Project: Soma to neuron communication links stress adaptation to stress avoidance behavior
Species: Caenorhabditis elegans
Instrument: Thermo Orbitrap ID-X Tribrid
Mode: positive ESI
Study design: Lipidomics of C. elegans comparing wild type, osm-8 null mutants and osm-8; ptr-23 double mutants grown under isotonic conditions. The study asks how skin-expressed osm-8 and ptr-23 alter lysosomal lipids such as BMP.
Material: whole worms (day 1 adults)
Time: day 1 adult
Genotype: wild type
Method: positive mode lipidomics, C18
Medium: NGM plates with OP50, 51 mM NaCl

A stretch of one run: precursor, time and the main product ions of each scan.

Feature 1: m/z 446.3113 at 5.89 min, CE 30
88.112	1.00
161.095	0.31
51.990	0.29
97.064	0.27
102.128	0.27

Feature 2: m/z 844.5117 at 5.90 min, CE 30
184.073	1.00
661.479	0.20
785.474	0.04
125.000	0.03
643.473	0.02
185.078	0.02
359.259	0.02

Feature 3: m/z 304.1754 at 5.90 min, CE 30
286.975	1.00
129.488	0.90
280.307	0.87
156.620	0.83
161.095	0.81
136.393	0.81
169.535	0.80

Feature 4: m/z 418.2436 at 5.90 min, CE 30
88.112	1.00
59.061	0.46
341.825	0.42
139.908	0.38
273.981	0.38
231.829	0.38
99.881	0.37

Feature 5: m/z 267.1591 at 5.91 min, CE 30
169.086	1.00
60.074	0.89
103.920	0.87
120.082	0.86

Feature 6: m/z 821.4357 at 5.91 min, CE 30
184.073	1.00
185.076	0.06
86.096	0.05
638.484	0.03
637.479	0.03
146.982	0.03
125.000	0.02
639.433	0.01
665.450	0.01
762.484	0.01

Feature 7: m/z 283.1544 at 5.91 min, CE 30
123.081	1.00
62.001	0.87
50.912	0.84
64.569	0.83
99.682	0.82

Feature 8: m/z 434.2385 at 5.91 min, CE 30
88.112	1.00
97.065	0.56
119.981	0.50
201.064	0.48
430.162	0.48

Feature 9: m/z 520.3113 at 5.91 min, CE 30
88.112	1.00
57.948	0.54
218.030	0.52
102.128	0.51
265.121	0.50
310.688	0.49
122.083	0.48
78.025	0.48
400.990	0.46
247.168	0.46

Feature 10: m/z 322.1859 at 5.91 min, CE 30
167.350	1.00
75.973	0.84
268.431	0.82
99.121	0.82
52.331	0.80
108.557	0.78
156.073	0.76

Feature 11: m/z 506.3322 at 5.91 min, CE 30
88.112	1.00
167.890	0.34
92.896	0.30
198.162	0.29

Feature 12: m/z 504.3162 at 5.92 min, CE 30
88.112	1.00
59.060	0.67
300.301	0.51
353.092	0.51
321.203	0.46

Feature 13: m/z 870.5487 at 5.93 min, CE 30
184.073	1.00
620.395	0.04
687.492	0.03
305.852	0.02
241.183	0.01

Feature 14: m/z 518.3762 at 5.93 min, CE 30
361.194	1.00
109.063	0.84
88.112	0.76
367.857	0.73
102.127	0.69

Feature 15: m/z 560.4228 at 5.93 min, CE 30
88.112	1.00
199.094	0.32
294.080	0.29
102.871	0.26

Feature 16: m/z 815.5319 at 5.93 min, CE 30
184.073	1.00
185.076	0.16
186.078	0.08
86.096	0.04
125.000	0.03
104.107	0.01
187.082	0.01

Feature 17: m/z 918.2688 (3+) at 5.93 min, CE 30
918.272	1.00
202.108	0.17
285.183	0.15
817.208	0.13
1434.911	0.13
617.913	0.12
1285.826	0.12
1284.317	0.11
817.537	0.10
618.408	0.10

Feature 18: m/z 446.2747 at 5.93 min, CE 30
88.112	1.00
53.393	0.26
62.209	0.25

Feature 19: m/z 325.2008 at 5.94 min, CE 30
128.656	1.00
146.454	0.93
82.343	0.91
123.081	0.87
58.331	0.79
119.057	0.79

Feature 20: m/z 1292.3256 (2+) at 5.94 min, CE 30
1292.331	1.00
216.123	0.29
202.106	0.14
285.182	0.12
298.200	0.12
385.271	0.10
499.302	0.09
184.170	0.08
485.285	0.07
801.037	0.07

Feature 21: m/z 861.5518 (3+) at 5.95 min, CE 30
861.554	1.00
216.123	0.34
184.073	0.25
202.107	0.23
285.182	0.12
284.185	0.11
768.471	0.11
485.288	0.09
476.317	0.09
790.179	0.08

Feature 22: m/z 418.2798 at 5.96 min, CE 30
88.112	1.00
59.061	0.66
99.044	0.49
123.080	0.40
237.042	0.38
208.875	0.36
158.178	0.33
67.006	0.32

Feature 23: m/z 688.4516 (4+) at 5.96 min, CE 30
688.450	1.00
476.318	0.32
476.816	0.21
860.058	0.18
334.726	0.17
375.767	0.17
859.534	0.16
335.229	0.16
485.287	0.15
737.667	0.15

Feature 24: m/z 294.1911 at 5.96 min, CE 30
277.546	1.00
198.311	0.88

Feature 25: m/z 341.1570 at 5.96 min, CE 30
95.085	1.00
59.571	0.70
55.483	0.69
163.313	0.66
73.807	0.63
293.810	0.62
117.967	0.61

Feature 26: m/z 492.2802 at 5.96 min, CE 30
102.128	1.00
59.060	0.77
88.112	0.63
462.059	0.57
211.165	0.53

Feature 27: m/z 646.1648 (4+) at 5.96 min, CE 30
646.166	1.00
216.123	0.49
202.107	0.40
506.667	0.35
485.285	0.29
284.682	0.28
768.463	0.26
391.743	0.21
567.362	0.21
762.482	0.20

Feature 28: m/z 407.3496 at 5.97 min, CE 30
407.346	1.00
255.130	0.84
123.080	0.72
101.060	0.63

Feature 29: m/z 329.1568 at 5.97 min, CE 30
61.047	1.00
278.944	0.99
277.793	0.78
66.048	0.77

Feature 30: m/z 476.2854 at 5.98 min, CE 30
347.177	1.00
88.112	0.38
403.239	0.28
173.959	0.22

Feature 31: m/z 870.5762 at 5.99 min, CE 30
184.073	1.00
812.523	0.03
687.494	0.03
184.042	0.02
353.018	0.02

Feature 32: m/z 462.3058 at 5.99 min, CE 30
88.112	1.00
59.629	0.58
125.736	0.58
55.135	0.53
65.728	0.53
130.925	0.48

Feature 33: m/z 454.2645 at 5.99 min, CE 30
96.630	1.00
64.990	0.94
76.811	0.91
259.392	0.90
79.490	0.90
63.093	0.87
55.970	0.81

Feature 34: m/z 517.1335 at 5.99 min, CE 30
59.060	1.00
123.117	0.73
202.107	0.49
284.685	0.43
469.778	0.38
88.112	0.34
246.796	0.29

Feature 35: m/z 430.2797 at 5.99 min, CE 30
88.112	1.00
110.795	0.53
102.127	0.51
143.790	0.48
317.701	0.48
103.277	0.44

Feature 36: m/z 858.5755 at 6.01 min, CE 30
184.073	1.00
125.000	0.03
800.507	0.03
469.816	0.01
185.076	0.01
515.351	0.01
348.938	0.01

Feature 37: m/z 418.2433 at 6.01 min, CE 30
88.112	1.00
362.291	0.70
162.927	0.60
62.056	0.60

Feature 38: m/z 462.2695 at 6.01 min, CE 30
88.112	1.00
97.065	0.73
79.898	0.61
132.046	0.59
101.115	0.55
123.080	0.53
68.025	0.50

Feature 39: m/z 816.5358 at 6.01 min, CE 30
184.073	1.00
86.096	0.04
185.076	0.03
125.000	0.02
186.078	0.02
728.485	0.01
782.566	0.01

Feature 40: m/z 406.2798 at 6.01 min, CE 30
88.112	1.00
150.408	0.73
382.014	0.64
374.233	0.60
61.137	0.60

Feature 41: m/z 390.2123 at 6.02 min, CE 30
149.023	1.00
88.112	0.15
167.034	0.15
134.884	0.11

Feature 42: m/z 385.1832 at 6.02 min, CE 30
88.112	1.00
109.064	1.00
97.065	0.76
319.057	0.71
336.251	0.52

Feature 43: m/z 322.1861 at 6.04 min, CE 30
261.534	1.00
234.008	0.99
133.378	0.94
127.080	0.90
113.698	0.87
210.265	0.83

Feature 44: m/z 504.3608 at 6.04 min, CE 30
347.177	1.00
403.239	0.77
88.112	0.58
61.069	0.39
494.282	0.38
319.161	0.36
181.951	0.35

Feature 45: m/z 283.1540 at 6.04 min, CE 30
64.167	1.00
85.500	0.92
58.076	0.90
129.340	0.90
53.851	0.89
102.815	0.88
124.472	0.86
70.635	0.84
70.446	0.84
199.864	0.82

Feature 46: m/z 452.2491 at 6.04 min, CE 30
147.894	1.00
64.017	0.99
88.112	0.87
163.947	0.87
77.103	0.85
57.066	0.82

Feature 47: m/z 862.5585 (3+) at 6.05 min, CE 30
184.073	1.00
862.562	0.11
679.497	0.07
216.123	0.05
185.078	0.04
850.552	0.04
240.304	0.03
807.207	0.03
785.472	0.03
661.478	0.03

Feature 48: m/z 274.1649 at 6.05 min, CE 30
239.129	1.00
221.118	0.80
113.060	0.59
193.123	0.51

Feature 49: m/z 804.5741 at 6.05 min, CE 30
184.073	1.00
185.077	0.23
186.078	0.16
768.487	0.12
367.260	0.05
216.125	0.05
166.159	0.05
86.096	0.04
187.081	0.03
123.117	0.03

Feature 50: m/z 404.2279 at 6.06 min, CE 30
88.112	1.00
80.902	0.58
386.050	0.57
102.128	0.55
214.840	0.44

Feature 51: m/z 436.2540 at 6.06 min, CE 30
149.023	1.00
88.113	0.18
110.031	0.18
430.130	0.17
87.119	0.16

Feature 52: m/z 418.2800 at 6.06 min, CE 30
99.044	1.00
123.081	0.88
228.033	0.83
218.238	0.77

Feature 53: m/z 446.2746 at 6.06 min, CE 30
88.112	1.00
63.986	0.30
179.828	0.30
345.144	0.27
213.082	0.25

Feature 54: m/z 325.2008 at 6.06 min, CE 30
72.717	1.00
59.091	0.88
157.182	0.82
123.080	0.74

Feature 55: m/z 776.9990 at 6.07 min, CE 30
184.073	1.00
617.517	0.13
185.077	0.11
123.117	0.10
277.217	0.08
202.107	0.07
285.186	0.06
618.512	0.05
84.080	0.05
501.045	0.05

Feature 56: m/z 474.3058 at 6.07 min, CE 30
88.112	1.00
53.005	0.86
280.318	0.75
453.243	0.68
129.013	0.58
430.166	0.58

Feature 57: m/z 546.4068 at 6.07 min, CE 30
88.112	1.00
409.408	0.07
79.941	0.07
223.015	0.06
302.201	0.06

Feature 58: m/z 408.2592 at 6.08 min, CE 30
97.065	1.00
154.921	0.77
193.166	0.72
62.969	0.69

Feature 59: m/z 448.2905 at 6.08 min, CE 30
88.112	1.00
57.489	0.34
57.748	0.34
119.190	0.33
123.841	0.32
57.763	0.32
115.075	0.32
239.706	0.31

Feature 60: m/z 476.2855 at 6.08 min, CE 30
347.177	1.00
403.237	0.40
291.115	0.17
459.302	0.14
221.257	0.06
424.231	0.06
88.112	0.06
333.353	0.05
408.011	0.05

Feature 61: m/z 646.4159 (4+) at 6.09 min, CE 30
646.420	1.00
593.141	0.52
1852.960	0.46
545.019	0.42
1823.494	0.39
560.574	0.36
1471.242	0.34
244.526	0.33
966.128	0.33
319.765	0.32

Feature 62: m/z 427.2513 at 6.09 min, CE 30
427.250	1.00
423.655	0.27
394.919	0.26
122.916	0.25

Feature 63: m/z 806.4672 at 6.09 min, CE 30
184.073	1.00
623.465	0.10
747.465	0.06
185.077	0.05
216.123	0.04
86.096	0.04
770.497	0.03
186.077	0.02
195.827	0.02
466.172	0.02

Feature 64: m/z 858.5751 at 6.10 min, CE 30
184.073	1.00
800.521	0.04
125.000	0.02
185.076	0.01

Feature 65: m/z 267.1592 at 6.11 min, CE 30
96.633	1.00
184.319	0.97
94.357	0.95
197.640	0.89
50.165	0.83

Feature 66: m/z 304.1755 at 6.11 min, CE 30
167.895	1.00
219.617	0.90
57.103	0.86
113.059	0.83
51.655	0.79
51.279	0.79
56.731	0.77

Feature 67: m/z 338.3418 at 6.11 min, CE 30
338.342	1.00
256.263	0.50
187.087	0.25
290.913	0.24
76.016	0.21

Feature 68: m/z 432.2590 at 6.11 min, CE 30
372.327	1.00
88.112	0.89
253.933	0.40
99.044	0.35
51.968	0.34

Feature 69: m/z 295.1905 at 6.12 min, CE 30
69.115	1.00
130.523	0.95
83.017	0.89

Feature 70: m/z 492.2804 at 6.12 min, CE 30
102.128	1.00
295.919	0.56
391.408	0.56
248.057	0.55

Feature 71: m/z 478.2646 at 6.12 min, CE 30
88.112	1.00
54.586	0.22
315.228	0.22
84.222	0.22
95.198	0.22
149.291	0.21
99.873	0.20
63.124	0.19

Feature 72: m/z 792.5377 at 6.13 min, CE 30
184.073	1.00
617.518	0.15
563.431	0.12
185.076	0.09
277.218	0.07
536.435	0.06
119.086	0.05
226.249	0.05
332.821	0.05
96.098	0.05

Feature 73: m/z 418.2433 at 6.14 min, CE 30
88.112	1.00
328.047	0.86
83.952	0.77
97.065	0.76

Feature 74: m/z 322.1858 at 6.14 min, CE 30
317.027	1.00
132.565	0.96
50.914	0.91
89.735	0.90
62.319	0.81
61.150	0.77

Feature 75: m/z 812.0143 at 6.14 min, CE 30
184.073	1.00
86.096	0.05
185.077	0.02
125.000	0.02
146.982	0.01
628.444	0.01

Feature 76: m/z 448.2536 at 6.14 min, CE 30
88.112	1.00
99.043	0.34
85.065	0.32
113.061	0.30
71.935	0.27

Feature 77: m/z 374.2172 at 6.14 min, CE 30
88.112	1.00
191.633	0.66
165.426	0.63
95.912	0.58
77.667	0.53

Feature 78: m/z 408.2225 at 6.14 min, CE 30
80.959	1.00
367.969	0.98
86.103	0.88
106.978	0.88
391.792	0.88
209.778	0.87
284.901	0.87
387.920	0.85
379.289	0.85
282.892	0.85

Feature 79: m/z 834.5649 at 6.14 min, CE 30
184.073	1.00
651.451	0.10
146.982	0.05
645.487	0.03
790.704	0.03
478.053	0.02
161.120	0.02
313.068	0.02

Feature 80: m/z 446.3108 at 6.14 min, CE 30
88.112	1.00
91.702	0.45
62.942	0.43
117.463	0.38
72.608	0.38
73.694	0.36
111.298	0.35
93.685	0.35

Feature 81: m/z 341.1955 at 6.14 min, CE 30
106.111	1.00
92.524	0.91
99.649	0.89
242.483	0.87
206.048	0.86
270.038	0.83

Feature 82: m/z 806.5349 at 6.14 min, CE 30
184.073	1.00
623.463	0.08
806.536	0.04
184.052	0.04
202.108	0.04
185.077	0.03
216.124	0.03
86.097	0.03
123.117	0.03
747.458	0.03

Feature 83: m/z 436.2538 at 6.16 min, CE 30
149.023	1.00
71.086	0.21
99.043	0.17
151.111	0.14

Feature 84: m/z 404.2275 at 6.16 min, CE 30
88.112	1.00
115.076	0.32
101.934	0.28
82.983	0.26

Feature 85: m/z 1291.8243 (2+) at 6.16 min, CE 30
1291.830	1.00
184.169	0.30
216.123	0.28
202.107	0.13
285.180	0.13
385.271	0.11
367.259	0.09
499.300	0.09
298.203	0.08
485.286	0.07

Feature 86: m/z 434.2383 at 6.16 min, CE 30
88.112	1.00
123.080	0.48
56.945	0.41
162.188	0.40
264.139	0.39
149.829	0.39

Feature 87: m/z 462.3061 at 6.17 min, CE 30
88.112	1.00
99.044	0.49
102.128	0.44
97.064	0.39
119.989	0.31
62.089	0.31

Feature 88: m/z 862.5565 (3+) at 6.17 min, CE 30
184.073	1.00
862.553	0.67
216.122	0.64
202.107	0.37
184.170	0.30
285.183	0.27
485.287	0.22
284.186	0.19
715.393	0.18
790.856	0.16

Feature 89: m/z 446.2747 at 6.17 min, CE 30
88.112	1.00
123.079	0.42
73.902	0.40
244.012	0.39
382.958	0.35
172.893	0.34

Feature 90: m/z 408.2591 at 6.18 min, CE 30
88.112	1.00
55.201	0.82
97.065	0.71
100.402	0.69
159.922	0.63

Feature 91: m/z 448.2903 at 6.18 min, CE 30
88.112	1.00
410.772	0.28
64.884	0.27
204.052	0.25
294.890	0.24

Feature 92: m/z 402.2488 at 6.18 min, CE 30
88.112	1.00
102.128	0.64
132.082	0.43
142.764	0.33
85.687	0.33
112.476	0.32

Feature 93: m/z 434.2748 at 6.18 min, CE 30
88.112	1.00
99.044	0.62
115.085	0.56
125.096	0.52
334.900	0.49
255.852	0.48

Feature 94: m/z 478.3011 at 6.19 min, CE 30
88.112	1.00
123.079	0.20
75.064	0.16
107.958	0.15

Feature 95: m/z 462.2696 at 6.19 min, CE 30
88.112	1.00
99.043	0.36
51.971	0.35
123.080	0.32
100.954	0.31

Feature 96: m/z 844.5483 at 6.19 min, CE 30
184.073	1.00
661.481	0.75
785.477	0.19
662.484	0.07
185.077	0.05
146.981	0.05
222.015	0.05
627.575	0.04
317.265	0.03
175.050	0.03

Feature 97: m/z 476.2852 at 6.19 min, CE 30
59.060	1.00
88.112	0.84
97.064	0.54
310.321	0.49
102.128	0.48
363.984	0.47
56.006	0.45
203.955	0.45

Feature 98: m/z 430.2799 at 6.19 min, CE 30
88.112	1.00
59.061	0.69
102.128	0.60
69.056	0.50
108.022	0.49
80.964	0.49
140.819	0.46
86.944	0.46

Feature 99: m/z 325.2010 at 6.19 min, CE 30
119.965	1.00
56.685	0.87
106.301	0.80
231.613	0.77
70.101	0.73
143.695	0.69
104.635	0.69

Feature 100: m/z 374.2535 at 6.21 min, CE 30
88.112	1.00
59.060	0.45
329.910	0.39
155.086	0.38

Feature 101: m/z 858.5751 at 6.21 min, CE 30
184.073	1.00
675.492	0.12
184.052	0.05
202.108	0.03
799.482	0.03
185.077	0.03
355.332	0.03
302.257	0.02
565.020	0.02

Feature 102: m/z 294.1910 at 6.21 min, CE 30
281.406	1.00
87.408	0.93
232.717	0.87
75.125	0.81
60.773	0.77
120.569	0.77

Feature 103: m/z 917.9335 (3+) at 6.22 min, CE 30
917.933	1.00
817.539	0.16
202.107	0.15
1434.886	0.11
901.596	0.10
285.183	0.08
385.271	0.07
1285.312	0.07
485.279	0.07
1152.700	0.07

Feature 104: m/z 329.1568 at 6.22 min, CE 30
329.158	1.00
137.057	0.84
69.289	0.80
288.721	0.80
319.487	0.78
100.319	0.77
52.758	0.72
159.278	0.70
74.579	0.66

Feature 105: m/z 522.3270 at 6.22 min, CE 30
88.112	1.00
281.985	0.77
212.937	0.74
65.085	0.70

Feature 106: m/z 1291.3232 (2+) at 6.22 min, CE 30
1292.829	1.00
1293.332	0.44
184.169	0.29
216.122	0.24
285.181	0.22
202.107	0.16
367.260	0.13
298.202	0.13
284.187	0.09
385.272	0.09

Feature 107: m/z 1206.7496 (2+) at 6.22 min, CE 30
216.123	1.00
1206.752	0.60
298.201	0.26
285.181	0.25
166.159	0.25
202.107	0.21
499.301	0.20
1208.257	0.19
485.284	0.18
2116.307	0.15

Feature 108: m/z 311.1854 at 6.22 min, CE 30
123.080	1.00
123.041	0.44
87.085	0.40

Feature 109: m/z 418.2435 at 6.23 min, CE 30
88.112	1.00
59.060	0.80
226.884	0.57
93.111	0.56
225.903	0.53
56.998	0.50

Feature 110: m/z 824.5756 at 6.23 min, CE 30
184.073	1.00
185.076	0.05
641.441	0.03
146.981	0.02
125.000	0.02
640.446	0.01
186.078	0.01

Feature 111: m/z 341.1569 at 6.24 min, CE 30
341.157	1.00
209.078	0.47
141.961	0.29
290.763	0.29
336.013	0.29

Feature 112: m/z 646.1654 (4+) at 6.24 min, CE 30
646.165	1.00
592.882	0.66
284.185	0.43
485.287	0.39
202.108	0.38
284.684	0.38
592.630	0.38
593.139	0.38
285.182	0.37
567.362	0.34

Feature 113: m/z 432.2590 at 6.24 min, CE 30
88.112	1.00
159.066	0.35
119.085	0.32
59.060	0.30
58.956	0.28

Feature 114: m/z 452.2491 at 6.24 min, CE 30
59.060	1.00
89.059	0.89
104.975	0.79
156.830	0.75
318.763	0.68

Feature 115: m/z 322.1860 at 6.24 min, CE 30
274.626	1.00
69.655	0.95
56.095	0.94
69.659	0.93
188.029	0.92
68.855	0.88
54.305	0.84
65.307	0.83

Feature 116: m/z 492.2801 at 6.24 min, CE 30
59.060	1.00
102.128	0.65
88.112	0.57
419.784	0.40
425.670	0.38
117.131	0.36
78.975	0.34
59.934	0.32
137.870	0.32

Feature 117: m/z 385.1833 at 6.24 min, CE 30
88.112	1.00
97.065	0.95
59.060	0.79
123.042	0.77

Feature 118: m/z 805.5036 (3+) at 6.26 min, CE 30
184.073	1.00
216.123	0.71
805.503	0.67
202.107	0.28
285.181	0.22
485.285	0.18
733.794	0.18
734.131	0.18
533.332	0.16
298.201	0.15
